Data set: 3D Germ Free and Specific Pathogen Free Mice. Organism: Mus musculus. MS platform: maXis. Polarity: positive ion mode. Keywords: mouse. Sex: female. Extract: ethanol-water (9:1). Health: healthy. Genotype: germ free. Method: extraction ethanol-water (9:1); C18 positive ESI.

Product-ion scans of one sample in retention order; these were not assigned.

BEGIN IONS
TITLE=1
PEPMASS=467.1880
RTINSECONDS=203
129.1040 13
181.0605 12
182.0649 14
195.1028 13
281.1397 15
283.1264 13
345.1097 11
420.3174 13
449.1733 22
467.1839 100
END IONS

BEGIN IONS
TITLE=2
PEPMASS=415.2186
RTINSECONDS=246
106.0712 8
109.0188 10
177.0918 7
205.1315 12
215.0601 6
233.0801 100
234.0850 16
235.0897 8
274.9975 8
353.9918 6
END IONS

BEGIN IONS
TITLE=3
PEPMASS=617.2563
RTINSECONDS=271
151.0823 9
173.8479 9
205.1149 9
207.0384 10
286.8445 9
365.9205 9
396.1377 9
428.1704 10
615.2370 11
617.2575 100
END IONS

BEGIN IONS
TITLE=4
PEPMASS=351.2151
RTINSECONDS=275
118.9327 13
153.0997 13
167.1158 14
177.0945 17
183.1097 12
203.0139 16
216.1372 12
233.1339 13
303.1873 13
351.2120 100
END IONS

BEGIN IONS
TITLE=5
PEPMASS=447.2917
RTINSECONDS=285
60.9909 14
91.0631 14
189.1189 15
214.1052 14
216.1168 14
223.0950 16
253.1086 16
259.1978 15
306.1711 15
447.2946 100
END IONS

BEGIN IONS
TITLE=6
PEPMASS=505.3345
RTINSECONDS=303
83.0592 14
135.0407 12
151.1166 16
171.1070 13
210.0354 15
239.1239 13
288.1221 12
400.2236 12
420.0733 14
505.3376 100
END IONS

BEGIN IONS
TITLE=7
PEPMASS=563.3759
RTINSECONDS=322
123.0471 10
171.1041 11
202.8438 10
213.1288 10
218.9516 12
249.1519 11
356.0441 11
473.1488 10
561.2457 11
563.3748 100
END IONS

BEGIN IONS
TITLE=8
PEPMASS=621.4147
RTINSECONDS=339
136.9228 17
215.0604 16
259.1243 16
260.9996 21
261.8835 15
340.0583 17
369.1982 17
410.1684 16
431.2240 24
621.4189 100
END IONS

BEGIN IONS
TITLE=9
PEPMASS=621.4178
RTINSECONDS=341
122.9217 21
140.0714 16
171.8931 16
193.1319 15
233.0742 18
241.1630 15
268.9431 19
446.2545 16
619.3771 20
621.4166 100
END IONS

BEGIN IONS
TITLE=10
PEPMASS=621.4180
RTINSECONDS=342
159.9180 11
172.1069 11
276.0735 12
333.9388 10
387.1999 11
410.1668 10
532.9056 11
585.2787 11
619.3630 11
621.4191 100
END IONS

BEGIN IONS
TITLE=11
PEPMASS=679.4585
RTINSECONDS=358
135.1191 11
215.1767 10
268.1544 10
320.1600 10
355.2158 12
376.9728 13
379.1875 10
473.1576 10
607.6452 10
679.4565 100
END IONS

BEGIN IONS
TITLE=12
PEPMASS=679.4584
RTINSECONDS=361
167.1156 13
289.1718 12
305.1801 11
306.1949 11
373.1919 10
413.2273 11
471.2651 10
473.0015 10
558.0664 10
679.4584 100
END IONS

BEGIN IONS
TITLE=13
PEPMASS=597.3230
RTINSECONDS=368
109.0749 15
171.1099 19
183.1071 12
303.1352 12
339.2046 12
387.2399 24
409.2224 33
437.2139 33
438.2226 14
597.3255 100
END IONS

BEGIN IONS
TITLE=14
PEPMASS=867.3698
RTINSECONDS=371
85.0763 5
160.9196 5
194.0986 5
305.2355 5
437.1922 6
453.1659 100
454.1710 29
455.1684 23
533.6938 5
635.1093 4
END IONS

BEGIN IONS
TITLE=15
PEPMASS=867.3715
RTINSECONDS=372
221.1603 3
226.0947 3
241.7373 3
437.1874 6
453.1649 100
454.1715 33
454.2429 4
455.1643 18
456.1549 4
749.1026 3
END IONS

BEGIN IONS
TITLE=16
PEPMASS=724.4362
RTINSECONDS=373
57.9080 12
101.0292 14
149.0975 11
179.0360 13
206.0556 12
303.1073 12
423.2240 13
437.1909 100
438.1953 25
450.8008 14
END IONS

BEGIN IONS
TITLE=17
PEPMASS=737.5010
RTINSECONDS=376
107.0972 12
142.0851 13
243.0960 12
335.2183 14
359.1945 13
437.1881 30
453.1928 18
681.2930 12
699.2729 15
737.4974 100
END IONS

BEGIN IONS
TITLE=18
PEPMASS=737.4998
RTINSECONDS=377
117.0952 24
238.0706 15
254.7876 16
279.2798 15
381.1957 19
437.1955 17
607.3421 16
641.2935 24
735.2344 17
737.5040 100
END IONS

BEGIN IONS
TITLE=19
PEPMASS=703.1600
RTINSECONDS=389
161.0990 8
337.1040 9
371.0740 9
389.0463 42
390.0491 12
391.0414 12
407.0566 100
408.0613 33
409.0585 28
410.0566 17
END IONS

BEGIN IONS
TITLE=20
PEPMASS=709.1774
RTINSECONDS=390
132.0956 6
337.1052 100
338.1073 17
391.0472 8
392.0512 8
399.0738 20
409.0533 15
410.0586 8
411.0503 10
417.0863 15
END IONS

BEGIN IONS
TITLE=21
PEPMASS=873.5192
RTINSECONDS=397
335.1501 9
336.1623 7
353.1682 9
539.2609 11
593.3283 7
595.2197 7
595.3307 100
596.3314 49
597.3422 8
614.3358 7
END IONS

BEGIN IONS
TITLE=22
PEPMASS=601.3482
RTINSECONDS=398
97.1106 12
112.1309 11
185.1029 11
227.1223 11
263.0878 10
305.1841 10
323.1592 100
324.1642 15
347.6625 11
393.1405 11
END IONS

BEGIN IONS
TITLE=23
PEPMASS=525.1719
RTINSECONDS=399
103.0974 17
135.0844 13
139.1482 11
162.0210 11
270.9349 12
297.0948 11
313.2301 12
364.1845 12
366.1940 11
525.1691 100
END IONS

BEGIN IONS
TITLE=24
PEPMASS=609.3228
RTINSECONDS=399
123.1221 16
125.1018 18
129.1152 18
164.9259 16
227.1263 18
294.1146 17
382.1078 16
398.2529 16
421.2120 38
609.3187 100
END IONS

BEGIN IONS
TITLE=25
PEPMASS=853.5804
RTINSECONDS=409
87.0568 14
119.1039 15
157.0900 17
176.0300 17
253.1496 16
319.1685 17
465.1621 14
693.3470 15
762.0964 15
853.5825 100
END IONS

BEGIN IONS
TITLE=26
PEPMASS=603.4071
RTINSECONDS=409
111.0851 11
151.0797 11
172.9527 10
293.2018 11
332.2115 10
341.7279 12
371.1588 11
410.1986 10
549.3015 11
603.4062 100
END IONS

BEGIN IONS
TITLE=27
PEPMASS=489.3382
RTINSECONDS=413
87.0568 14
119.0931 13
177.1341 12
179.0892 14
299.1886 13
307.1664 14
401.1656 26
412.7227 12
419.1735 16
489.3370 100
END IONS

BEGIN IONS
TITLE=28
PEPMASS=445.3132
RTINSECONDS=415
96.9282 15
149.1509 14
152.0415 14
153.1292 15
175.0398 15
235.1656 13
279.0073 20
327.1729 14
437.1940 15
445.3098 100
END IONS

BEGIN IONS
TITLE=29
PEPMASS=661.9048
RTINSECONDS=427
144.0808 67
166.0914 64
177.1152 58
179.1212 35
188.1087 38
209.1189 35
211.1198 67
233.1368 39
291.2280 43
661.9012 100
END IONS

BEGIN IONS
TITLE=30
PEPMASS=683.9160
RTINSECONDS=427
89.0674 21
133.1073 21
166.0933 36
188.1134 39
191.1168 25
208.1353 24
210.1182 36
291.2350 30
407.2176 23
683.9061 100
END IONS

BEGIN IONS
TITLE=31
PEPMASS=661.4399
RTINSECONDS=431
119.0908 14
144.0773 17
176.1221 14
189.1595 14
365.1358 100
366.1360 29
440.1937 15
523.3386 14
574.0753 14
661.4457 33
END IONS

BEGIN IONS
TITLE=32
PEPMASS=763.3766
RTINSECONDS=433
178.1330 6
258.2354 6
321.1433 14
365.1371 41
366.1405 9
421.2310 100
422.2363 30
422.2937 8
437.0947 6
577.2482 6
END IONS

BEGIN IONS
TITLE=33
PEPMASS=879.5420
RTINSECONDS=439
221.1135 9
303.1379 10
313.3118 10
365.1364 100
366.1400 19
368.4504 8
392.0856 8
433.1461 9
489.2532 8
537.3969 13
END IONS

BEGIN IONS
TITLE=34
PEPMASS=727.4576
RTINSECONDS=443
116.0908 15
116.1079 17
138.9140 14
143.0940 13
287.1848 13
318.8954 13
397.0484 14
505.2766 12
643.1617 12
727.4613 100
END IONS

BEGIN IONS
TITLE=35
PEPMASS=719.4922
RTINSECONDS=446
75.0872 18
204.0831 13
214.2245 15
301.1416 14
306.8532 13
345.2096 14
382.2365 15
385.1763 13
421.2351 13
719.4922 100
END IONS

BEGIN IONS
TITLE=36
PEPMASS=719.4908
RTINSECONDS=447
135.0546 11
151.0799 12
179.8590 10
197.0541 13
223.1361 18
323.1479 12
381.2385 10
447.2882 10
493.7699 13
719.4881 100
END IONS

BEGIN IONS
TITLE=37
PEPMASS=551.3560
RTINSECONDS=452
205.1382 13
217.1586 13
242.2881 15
277.2242 13
323.2518 12
470.3090 16
493.2976 14
516.3198 16
520.8284 15
551.3592 100
END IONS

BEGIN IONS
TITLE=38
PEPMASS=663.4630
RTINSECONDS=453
111.1229 10
184.0722 12
337.1063 11
367.1383 9
369.1712 9
394.2251 10
443.9602 9
491.1404 9
492.2070 9
663.4648 100
END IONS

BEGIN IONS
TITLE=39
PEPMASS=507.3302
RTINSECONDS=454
111.1250 9
132.0979 11
161.0410 13
163.1744 12
201.0643 11
235.1291 10
249.1019 13
445.1799 11
450.2862 9
507.3255 100
END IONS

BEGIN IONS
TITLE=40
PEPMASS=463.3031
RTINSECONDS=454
131.9791 17
139.0803 12
156.0802 14
177.1289 15
186.0913 14
215.0865 15
237.0533 12
367.1916 13
372.2484 13
463.3007 100
END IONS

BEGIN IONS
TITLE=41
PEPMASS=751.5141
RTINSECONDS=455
89.0673 14
133.0865 11
164.0081 9
181.1940 9
269.0273 10
363.1721 10
372.2172 10
451.3337 9
748.4828 9
751.5132 100
END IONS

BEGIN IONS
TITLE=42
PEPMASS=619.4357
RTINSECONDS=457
153.1313 10
178.1166 10
195.1051 14
200.0223 10
215.2084 14
301.1856 10
335.2053 11
481.0024 12
560.3223 16
619.4362 100
END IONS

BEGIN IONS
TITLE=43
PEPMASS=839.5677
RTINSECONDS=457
184.0725 24
209.0621 12
285.0187 13
323.2506 11
330.1779 11
459.3104 12
537.3995 11
539.3773 11
835.6180 11
839.5700 100
END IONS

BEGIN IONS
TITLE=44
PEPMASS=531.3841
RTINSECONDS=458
143.0223 10
165.0993 10
235.1347 12
239.1446 10
289.1479 11
348.1844 10
369.1780 11
381.2101 10
473.2995 11
531.3854 100
END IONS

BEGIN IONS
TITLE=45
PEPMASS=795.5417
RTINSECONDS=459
97.0788 8
144.1156 9
179.1156 10
184.0729 15
227.1298 9
457.1832 8
617.1979 9
684.0346 8
791.5908 16
795.5417 100
END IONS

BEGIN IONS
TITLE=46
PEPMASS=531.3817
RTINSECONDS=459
137.0342 10
163.1107 9
164.1812 10
170.9662 9
279.2029 9
281.1593 9
305.2495 10
389.2475 9
409.1158 9
531.3837 100
END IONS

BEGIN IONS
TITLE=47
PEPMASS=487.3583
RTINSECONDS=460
73.0703 11
119.0886 10
157.1098 12
175.0106 14
271.2587 11
348.1551 12
372.2440 10
375.2415 10
385.1795 11
487.3579 100
END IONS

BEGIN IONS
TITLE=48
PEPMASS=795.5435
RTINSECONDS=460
142.9490 7
272.1636 9
279.1536 8
303.1353 7
331.1945 7
475.3096 7
537.3845 10
631.3192 8
754.4064 7
795.5453 100
END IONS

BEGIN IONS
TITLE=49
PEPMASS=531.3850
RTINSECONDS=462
105.0747 9
143.0212 21
207.1329 9
216.1389 9
254.1787 9
280.1974 9
378.7893 8
439.2026 8
478.7307 9
531.3890 100
END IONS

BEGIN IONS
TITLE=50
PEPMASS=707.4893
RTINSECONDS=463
91.0630 4
107.0931 4
184.0818 5
408.2239 3
455.1031 4
516.1108 3
538.9562 4
653.4402 4
686.5015 3
707.4895 100
END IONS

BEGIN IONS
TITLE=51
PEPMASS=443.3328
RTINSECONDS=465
92.0272 14
140.9594 13
143.1104 14
149.0999 15
162.9611 13
169.0536 13
189.1666 14
221.0892 12
236.1323 16
443.3311 100
END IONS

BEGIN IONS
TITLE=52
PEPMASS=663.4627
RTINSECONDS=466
147.0703 3
164.9241 3
222.1365 3
334.1739 3
355.2676 3
366.2980 5
367.2910 3
611.4230 3
647.3964 3
663.4631 100
END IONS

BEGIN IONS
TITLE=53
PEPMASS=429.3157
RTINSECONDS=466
97.0709 4
107.0580 4
139.9839 5
164.9333 4
231.1496 4
324.3236 6
324.9684 5
394.4176 4
420.2309 4
429.3170 100
END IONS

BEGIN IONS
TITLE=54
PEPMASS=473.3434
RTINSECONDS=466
161.0431 7
175.0263 8
208.1721 9
253.0700 8
281.1358 7
287.1638 8
350.3428 7
360.3399 8
361.2537 8
473.3444 100
END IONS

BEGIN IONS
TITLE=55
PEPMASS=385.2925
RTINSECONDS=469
95.0918 4
140.0738 4
169.0875 4
182.0704 5
209.1375 4
271.7343 4
324.3269 31
327.0676 4
381.0910 5
385.2911 100
END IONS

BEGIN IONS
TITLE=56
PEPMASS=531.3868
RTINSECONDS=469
143.0190 4
219.0991 4
266.8836 4
277.1149 4
277.2142 4
280.1526 6
343.2167 4
377.2474 4
394.2097 4
531.3866 100
END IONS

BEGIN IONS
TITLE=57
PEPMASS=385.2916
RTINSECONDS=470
199.0037 6
266.0849 5
308.9111 6
321.0394 5
324.3269 17
325.3286 7
328.3932 5
341.1803 6
356.1946 7
385.2941 100
END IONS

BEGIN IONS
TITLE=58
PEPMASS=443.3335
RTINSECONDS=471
147.0827 4
165.0957 10
166.0959 7
194.1172 8
212.1329 4
265.2664 5
290.1128 4
359.2573 4
441.1502 4
443.3332 100
END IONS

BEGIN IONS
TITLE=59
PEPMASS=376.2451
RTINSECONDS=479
91.0615 14
124.0568 18
136.1167 28
143.0889 45
164.1115 14
182.1210 26
245.1176 13
264.1224 32
316.2253 21
376.2430 100
END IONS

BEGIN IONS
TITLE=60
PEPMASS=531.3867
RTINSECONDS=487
144.0244 13
152.0490 12
180.8949 14
257.1857 13
284.1411 13
303.0385 12
315.2427 16
325.2168 12
350.2808 13
531.3819 100
END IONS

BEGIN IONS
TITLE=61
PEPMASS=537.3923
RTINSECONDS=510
111.0933 15
142.0825 15
204.0968 12
206.0467 13
223.1331 14
282.2802 15
323.2078 13
406.2538 14
438.3479 14
537.3896 100
END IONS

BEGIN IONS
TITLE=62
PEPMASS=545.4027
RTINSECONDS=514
119.0954 14
152.0784 11
181.0500 9
217.9032 10
242.8484 11
341.1958 11
348.9947 11
504.2004 12
543.3735 9
545.4020 100
END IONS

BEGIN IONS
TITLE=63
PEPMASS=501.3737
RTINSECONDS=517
80.9603 12
89.0616 12
151.1161 10
175.0420 9
179.0676 8
244.1038 8
356.2424 8
447.2952 8
457.3443 9
501.3734 100
END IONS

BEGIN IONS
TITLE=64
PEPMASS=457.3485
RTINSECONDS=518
121.0358 4
173.0389 4
181.1246 4
221.1692 4
227.1510 4
346.9733 4
350.2840 4
411.2339 4
455.2900 4
457.3483 100
END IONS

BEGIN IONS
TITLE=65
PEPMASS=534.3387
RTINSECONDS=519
169.0925 15
222.1073 24
267.1626 16
289.1484 17
364.1884 15
422.2171 65
422.2880 15
424.2151 19
471.3347 15
534.3365 100
END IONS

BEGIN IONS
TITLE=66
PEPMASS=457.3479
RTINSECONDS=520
105.0786 4
155.0191 5
205.0296 5
339.0579 4
355.2869 4
357.1553 4
368.3312 4
371.2593 4
373.1653 4
457.3474 100
END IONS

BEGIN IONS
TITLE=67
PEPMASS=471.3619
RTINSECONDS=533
167.0000 13
175.0159 14
211.1426 13
213.1054 10
226.1602 11
251.0478 14
256.2646 10
297.2385 12
338.3333 11
471.3634 100
END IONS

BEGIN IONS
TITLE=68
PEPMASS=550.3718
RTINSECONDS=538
123.0868 15
203.1327 17
276.1591 38
299.0544 16
322.1630 15
378.2248 21
392.2428 20
434.2925 19
495.4179 14
550.3717 100
END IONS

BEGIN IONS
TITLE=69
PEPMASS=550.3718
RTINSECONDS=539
158.1731 18
164.9285 32
263.1295 18
276.1566 37
294.1931 18
322.1675 21
355.0790 22
364.1773 25
378.2309 20
550.3716 100
END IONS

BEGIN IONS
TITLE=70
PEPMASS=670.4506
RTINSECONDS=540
115.0820 28
184.0738 28
186.1303 42
215.1431 43
338.7103 33
343.2066 28
344.2939 29
479.4264 29
564.1648 28
670.4547 100
END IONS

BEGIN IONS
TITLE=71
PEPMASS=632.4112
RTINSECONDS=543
98.0665 11
348.1419 11
350.1464 12
460.2696 39
520.2862 18
572.3893 24
573.3893 12
629.4178 17
630.4066 13
632.4102 100
END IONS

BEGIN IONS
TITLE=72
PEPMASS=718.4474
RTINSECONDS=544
184.1091 10
249.1084 10
298.8281 11
445.2977 13
546.2986 22
658.4286 22
659.4257 14
715.4395 11
716.4535 10
718.4504 100
END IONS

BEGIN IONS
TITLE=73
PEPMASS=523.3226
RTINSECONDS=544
123.0518 14
140.0707 16
264.1225 15
333.1365 16
381.9840 15
387.4151 14
411.1967 28
441.3484 15
521.3031 14
523.3237 100
END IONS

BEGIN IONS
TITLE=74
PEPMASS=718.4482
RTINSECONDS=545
195.1195 15
244.1728 17
371.1563 15
447.2797 18
547.3144 20
606.3190 18
628.2363 16
658.4264 19
659.4445 19
718.4461 100
END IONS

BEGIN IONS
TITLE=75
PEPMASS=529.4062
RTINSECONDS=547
133.1142 12
135.0083 16
143.0192 16
225.0647 13
229.1086 12
383.2396 12
433.3604 12
455.1628 11
527.3580 11
529.4031 100
END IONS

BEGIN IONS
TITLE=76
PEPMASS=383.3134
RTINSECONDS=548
91.0614 11
97.1105 11
109.1104 26
114.0950 15
191.1847 13
209.1895 11
219.2111 12
238.7646 11
251.1270 11
383.3141 100
END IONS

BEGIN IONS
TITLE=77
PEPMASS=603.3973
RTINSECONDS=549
223.1418 19
335.1993 17
346.8036 15
347.2794 15
361.2059 16
387.2706 27
410.2770 17
431.2560 15
543.3815 41
603.3952 100
END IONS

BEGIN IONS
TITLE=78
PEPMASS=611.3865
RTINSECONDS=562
87.0509 36
145.0860 16
203.1315 29
248.2459 16
309.1255 17
319.2017 16
339.2628 17
515.3162 17
554.4098 17
611.3807 100
END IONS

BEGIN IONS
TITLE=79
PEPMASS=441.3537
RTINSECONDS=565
79.0652 17
92.0654 14
93.0770 13
97.1103 19
110.0380 13
151.1188 15
212.7779 14
251.1704 12
397.4758 13
441.3519 100
END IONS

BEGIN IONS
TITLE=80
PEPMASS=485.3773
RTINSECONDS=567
99.0492 7
106.9800 8
113.1012 8
268.8222 7
377.2198 8
383.3523 7
418.7375 9
440.1400 7
444.7897 7
485.3790 100
END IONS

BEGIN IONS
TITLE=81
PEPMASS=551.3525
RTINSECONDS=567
167.0734 15
185.0839 48
251.0911 12
333.2374 15
379.2074 12
439.2256 33
440.2278 12
491.3409 12
549.3397 26
551.3525 100
END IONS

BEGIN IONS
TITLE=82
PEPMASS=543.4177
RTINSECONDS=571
93.0808 12
156.0693 16
183.0728 12
185.0842 15
243.0835 15
258.1361 16
370.2581 20
371.2676 12
483.3777 11
543.4224 100
END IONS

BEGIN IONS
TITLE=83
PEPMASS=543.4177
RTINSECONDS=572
165.0585 19
183.0660 24
185.0834 28
225.0806 16
237.1264 15
258.1326 19
370.2581 45
482.3823 15
483.3907 17
543.4191 100
END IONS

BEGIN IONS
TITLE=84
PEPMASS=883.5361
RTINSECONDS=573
224.1265 13
287.1882 12
306.9821 14
416.1837 12
471.2346 17
505.3376 12
694.3747 16
879.5714 12
881.4589 17
883.5336 100
END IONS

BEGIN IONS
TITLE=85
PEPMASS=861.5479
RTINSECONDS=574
415.1737 100
416.1832 20
471.2385 74
472.2438 33
527.3006 81
528.2986 23
563.2250 42
581.2367 62
582.2364 26
637.3088 20
END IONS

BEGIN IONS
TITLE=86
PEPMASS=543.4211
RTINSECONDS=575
184.8922 41
190.1246 45
208.1432 40
264.1240 94
281.1473 45
282.2678 43
432.2365 67
434.2475 70
482.3781 54
543.4200 100
END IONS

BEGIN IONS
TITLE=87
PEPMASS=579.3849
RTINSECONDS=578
170.0604 17
175.1317 16
244.8407 13
354.0851 13
433.2979 14
465.2421 27
467.2593 15
502.3234 14
577.3744 52
579.3818 100
END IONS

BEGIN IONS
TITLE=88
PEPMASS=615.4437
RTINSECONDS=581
132.0388 10
200.1328 11
238.1568 10
262.9013 10
284.8094 12
390.3320 10
396.2624 9
612.3747 13
613.3540 12
615.4459 100
END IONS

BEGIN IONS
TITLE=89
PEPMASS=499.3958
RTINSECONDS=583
82.9542 10
107.0912 10
163.9118 9
190.9055 8
211.1172 10
219.1786 9
233.1948 9
273.1649 8
449.1612 12
499.3949 100
END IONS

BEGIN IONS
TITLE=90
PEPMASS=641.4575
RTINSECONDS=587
189.1298 25
234.1490 38
262.1452 33
278.1404 26
280.1537 100
298.1640 62
410.2887 25
477.3190 65
586.4116 21
639.4330 30
END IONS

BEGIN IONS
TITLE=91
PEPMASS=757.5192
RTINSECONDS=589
117.1007 22
184.0745 21
186.1281 30
215.1436 23
273.1859 17
367.3199 26
392.2950 26
617.5842 23
755.5505 23
757.5162 100
END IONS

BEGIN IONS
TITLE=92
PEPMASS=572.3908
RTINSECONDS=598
202.1213 12
248.1276 36
249.1310 18
266.1390 35
399.2378 16
400.2479 28
460.1087 12
460.2644 18
512.3709 33
572.3908 100
END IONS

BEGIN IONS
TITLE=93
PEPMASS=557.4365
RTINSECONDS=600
115.0437 15
125.0619 19
233.1188 18
239.0531 24
249.1366 17
284.8215 15
386.2297 16
387.2414 16
555.3612 15
557.4354 100
END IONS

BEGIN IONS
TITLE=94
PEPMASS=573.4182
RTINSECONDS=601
177.0940 30
247.1072 28
248.0916 16
248.1307 20
266.1385 21
331.2389 22
377.2358 21
460.2709 17
461.2969 34
573.4209 100
END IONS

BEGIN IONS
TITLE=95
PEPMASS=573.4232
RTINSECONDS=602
193.1244 19
248.0931 24
248.1353 37
331.2351 35
337.2296 29
349.1761 23
359.2335 18
461.2955 27
462.2916 28
573.4241 100
END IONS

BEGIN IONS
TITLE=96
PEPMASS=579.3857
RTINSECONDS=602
147.0850 10
151.1188 10
272.1338 10
295.3603 14
393.1678 10
467.2571 21
517.2135 10
523.3180 15
577.3652 26
579.3900 100
END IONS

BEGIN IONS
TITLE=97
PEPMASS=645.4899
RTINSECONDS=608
113.0632 11
184.9785 11
299.1613 12
303.0244 11
343.2106 11
371.1638 11
421.1941 11
584.5496 13
590.3987 11
645.4872 100
END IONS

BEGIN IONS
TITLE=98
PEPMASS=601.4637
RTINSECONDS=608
199.0737 8
231.1108 9
255.1779 7
306.9402 9
322.1587 7
361.2621 8
480.0624 9
519.1732 8
563.9102 8
601.4613 100
END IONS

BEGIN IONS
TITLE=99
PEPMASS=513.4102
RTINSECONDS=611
127.1555 2
177.1102 2
273.8022 2
344.1426 2
363.0208 2
386.9608 2
414.3962 2
443.3026 3
469.2950 2
513.4111 100
END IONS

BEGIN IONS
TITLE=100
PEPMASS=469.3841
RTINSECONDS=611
95.0916 7
123.0957 5
163.9344 5
172.1223 6
183.0800 5
200.0086 5
231.2497 6
254.2513 6
299.0682 6
469.3838 100
END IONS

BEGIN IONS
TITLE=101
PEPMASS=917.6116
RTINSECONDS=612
415.1744 88
416.1785 30
471.2353 63
472.2373 32
527.2988 100
528.3010 51
581.2365 56
637.2982 76
675.3509 31
693.3594 44
END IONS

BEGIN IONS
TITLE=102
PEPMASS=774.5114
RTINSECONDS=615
295.1242 9
316.1476 8
334.1674 12
362.2271 7
602.3520 7
662.3773 8
696.5114 8
714.4927 9
772.4966 14
774.5109 100
END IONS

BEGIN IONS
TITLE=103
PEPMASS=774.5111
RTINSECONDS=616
295.1184 5
334.1614 10
335.1675 10
408.2403 7
559.3451 5
621.4438 5
633.6083 5
713.4714 5
772.4952 16
774.5094 100
END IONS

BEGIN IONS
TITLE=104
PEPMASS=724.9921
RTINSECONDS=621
148.1185 12
157.1248 12
213.2710 12
229.1530 12
281.1461 12
323.1831 11
663.4524 18
685.4324 100
686.4348 45
688.2108 12
END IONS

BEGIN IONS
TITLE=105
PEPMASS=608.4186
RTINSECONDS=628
87.0532 29
181.0880 72
189.0588 31
207.0673 31
225.0754 41
227.0910 100
494.2872 34
605.4089 48
606.4017 87
608.4237 91
END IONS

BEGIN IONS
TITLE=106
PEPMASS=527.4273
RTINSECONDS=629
89.0657 13
135.1240 12
191.9011 11
245.0031 12
261.1796 12
348.2042 12
357.1372 11
473.4223 11
524.8464 13
527.4284 100
END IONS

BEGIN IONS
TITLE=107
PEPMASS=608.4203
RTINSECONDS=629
179.0781 31
181.0892 34
221.0515 50
225.0781 25
282.1342 21
494.2765 22
495.2957 22
605.4247 23
606.4011 45
608.4158 100
END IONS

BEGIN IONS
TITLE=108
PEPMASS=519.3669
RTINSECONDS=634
80.9590 12
149.0326 13
233.1195 15
233.1590 13
407.2376 51
408.2439 21
409.2476 13
517.3783 17
517.4225 20
519.3658 100
END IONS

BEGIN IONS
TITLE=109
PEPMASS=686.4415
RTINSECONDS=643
90.9831 42
186.1339 83
232.7900 50
233.1775 78
237.8088 43
356.2342 46
672.8076 57
683.4248 51
684.4930 45
686.4410 100
END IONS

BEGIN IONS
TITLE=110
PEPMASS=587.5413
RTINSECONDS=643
166.9430 15
200.1119 16
244.8399 15
294.9220 16
320.2227 16
352.8020 15
475.3072 20
556.0192 19
585.4695 70
587.5411 100
END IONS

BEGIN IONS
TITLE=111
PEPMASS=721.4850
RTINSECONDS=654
200.1240 14
206.8383 13
233.1217 13
267.0847 27
285.0999 20
551.0629 14
654.4373 14
685.4351 13
719.4686 35
721.4821 100
END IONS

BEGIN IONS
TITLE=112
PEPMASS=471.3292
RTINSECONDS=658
82.9522 14
107.9877 16
125.0596 13
142.9464 12
257.9478 13
425.3284 13
448.1372 14
468.3465 12
469.3879 14
471.3254 100
END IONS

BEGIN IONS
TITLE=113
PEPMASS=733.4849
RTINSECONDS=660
177.1207 16
191.9035 16
208.9017 16
215.1644 26
226.9564 18
235.1636 26
292.1579 16
322.2264 16
730.5199 17
733.4813 100
END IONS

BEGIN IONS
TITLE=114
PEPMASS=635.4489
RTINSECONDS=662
409.1791 4
411.1979 6
477.3122 4
521.3068 6
523.3266 17
523.3862 5
524.3272 9
553.3824 5
633.4351 37
635.4497 100
END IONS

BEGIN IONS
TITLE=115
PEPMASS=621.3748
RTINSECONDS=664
106.9782 19
215.1451 19
216.9238 18
313.1823 96
333.1996 18
537.3343 17
553.3914 48
573.3653 21
619.3691 100
619.4374 40
END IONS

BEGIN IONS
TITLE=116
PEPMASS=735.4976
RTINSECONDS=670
157.1270 17
239.0912 50
297.0976 14
299.1122 13
675.4896 12
731.5236 11
732.5245 14
733.4841 42
733.9852 14
735.4995 100
END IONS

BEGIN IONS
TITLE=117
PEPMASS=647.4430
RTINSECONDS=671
193.0494 25
245.1179 19
286.1473 20
304.1572 18
322.1605 17
378.2226 17
535.3259 32
536.3165 18
587.4183 15
647.4448 100
END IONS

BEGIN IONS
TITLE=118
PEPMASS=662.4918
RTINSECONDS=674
98.9283 14
167.0665 16
304.9783 14
330.9872 17
413.2590 16
477.3166 14
550.3745 19
608.3937 17
641.3157 15
662.4883 100
END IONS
